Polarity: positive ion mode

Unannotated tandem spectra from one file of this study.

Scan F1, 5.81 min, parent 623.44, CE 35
big peaks (> 40 %): 605.45, 606.48
mid-size peaks (10–40 %): 263.13, 307.05, 332.13, 344.23, 431.12, 434.99, 495.08
small peaks (≤ 10 %): 235.07, 257.17, 274.23, 326.23, 350.32, 361.33, 403.31, 420.54, 449.13, 558.58, 613.70

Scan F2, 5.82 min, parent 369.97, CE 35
big peaks (> 40 %): 307.05, 351.79, 363.44
mid-size peaks (10–40 %): 242.98, 311.90, 312.96, 314.89, 327.03, 360.68, 369.92
small peaks (≤ 10 %): 128.84, 182.99, 239.59, 240.89, 241.99, 255.91, 258.88, 259.90, 260.82, 281.11, 285.88, 295.31, 300.11, 301.71, 309.25, 311.18, 313.91, 319.64, 324.74, 325.92, 329.24, 331.58, 344.82, 352.84, 355.28, 359.64

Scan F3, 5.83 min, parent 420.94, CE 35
big peaks (> 40 %): 307.07, 330.89
mid-size peaks (10–40 %): 291.04, 293.06, 294.09, 317.01, 328.34, 329.06, 334.44, 345.96, 346.82, 347.88, 348.72, 360.85, 364.96, 376.20, 376.94, 378.23, 392.22, 392.89, 402.18, 402.96, 406.11, 409.13, 410.75, 411.55, 420.75
small peaks (≤ 10 %): 235.10, 235.91, 269.80, 284.08, 311.08, 355.14, 356.11, 360.05, 375.21

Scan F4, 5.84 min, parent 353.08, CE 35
big peaks (> 40 %): 224.77, 226.78, 288.88, 296.82
mid-size peaks (10–40 %): 171.86, 197.85, 202.01, 216.12, 218.74, 225.90, 228.84, 229.99, 231.01, 242.65, 243.92, 244.74, 262.91, 276.89, 282.19, 289.83, 308.30, 309.15, 311.92, 314.75, 324.87, 332.91, 334.82, 338.46, 342.66, 352.94
small peaks (≤ 10 %): 270.78, 284.84, 336.01, 343.73, 344.71, 347.38

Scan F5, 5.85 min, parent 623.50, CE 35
big peaks (> 40 %): 605.45, 606.50
mid-size peaks (10–40 %): 262.94, 307.11, 332.23, 344.30, 403.21, 431.19, 434.92, 495.09
small peaks (≤ 10 %): 175.05, 235.16, 257.03, 274.22, 321.21, 326.38, 343.39, 350.19, 361.35, 420.34, 558.51, 563.36, 613.87, 614.68

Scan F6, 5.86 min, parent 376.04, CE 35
big peaks (> 40 %): 308.04, 312.10, 331.02, 348.87, 366.76
mid-size peaks (10–40 %): 242.78, 246.90, 248.12, 248.91, 253.51, 266.59, 284.07, 285.95, 300.95, 301.98, 302.90, 304.23, 306.90, 310.89, 313.31, 314.71, 315.97, 316.97, 318.01, 319.93, 330.09, 332.08, 333.08, 347.97, 349.91, 357.15, 358.02, 368.93, 376.04
small peaks (≤ 10 %): 352.95, 373.98

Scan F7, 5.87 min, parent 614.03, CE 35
big peaks (> 40 %): 485.67, 486.47, 596.15, 604.71
mid-size peaks (10–40 %): 356.11, 356.96, 358.05, 545.83, 605.63
small peaks (≤ 10 %): 287.03, 354.91, 428.93, 435.89, 446.52, 463.94, 468.24, 489.53, 504.99, 506.12, 521.29, 523.37, 532.32, 539.84, 543.78, 545.04, 548.21, 549.84, 551.75, 553.69, 555.14, 569.74, 593.77, 595.25, 597.07, 604.00, 613.87

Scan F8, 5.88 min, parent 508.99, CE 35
big peaks (> 40 %): 345.14, 380.93, 500.06
mid-size peaks (10–40 %): 214.92, 296.80, 358.85, 381.96, 416.93, 434.89, 435.66, 444.54, 445.21, 465.13, 480.63, 489.05, 490.09, 490.95, 492.91, 499.05, 508.77
small peaks (≤ 10 %): 268.87, 347.04, 360.99, 368.42, 375.56, 398.32, 402.36, 416.06, 426.65, 441.02, 448.37, 449.05, 454.13, 464.07, 491.75, 500.98

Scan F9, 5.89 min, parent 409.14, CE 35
big peaks (> 40 %): 294.11, 318.88, 351.87, 390.46, 399.63
mid-size peaks (10–40 %): 223.86, 247.03, 280.98, 298.39, 316.95, 318.24, 324.30, 334.93, 338.94, 341.42, 344.27, 348.91, 351.18, 352.89, 363.32, 364.29, 365.02, 367.89, 380.78, 384.01, 391.31, 392.28, 408.85
small peaks (≤ 10 %): 259.05, 282.78, 345.82, 347.55, 350.08, 369.88, 388.78, 394.10

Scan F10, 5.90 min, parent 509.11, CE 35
big peaks (> 40 %): 345.04, 380.96, 490.95, 499.97
mid-size peaks (10–40 %): 214.87, 296.87, 359.05, 376.37, 398.75, 416.81, 435.02, 444.62, 445.35, 446.70, 464.99, 488.89, 492.00, 508.94
small peaks (≤ 10 %): 304.92, 320.87, 329.39, 346.46, 378.90, 395.11, 414.90, 436.76, 442.00, 443.09, 448.54, 449.21, 452.85, 463.83, 466.41, 470.94, 480.76, 501.02

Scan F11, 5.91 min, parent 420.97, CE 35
big peaks (> 40 %): 306.97, 331.02, 346.93, 392.71, 403.09, 411.60
mid-size peaks (10–40 %): 209.94, 270.95, 316.75, 329.02, 330.35, 335.00, 344.94, 345.97, 348.11, 348.90, 356.92, 360.77, 362.70, 364.85, 375.77, 376.73, 377.96, 394.93, 400.95, 402.22, 420.82
small peaks (≤ 10 %): 235.12, 236.00, 291.02, 293.98, 299.04, 312.26, 332.08, 382.71, 409.49

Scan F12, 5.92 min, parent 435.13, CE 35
big peaks (> 40 %): 306.98
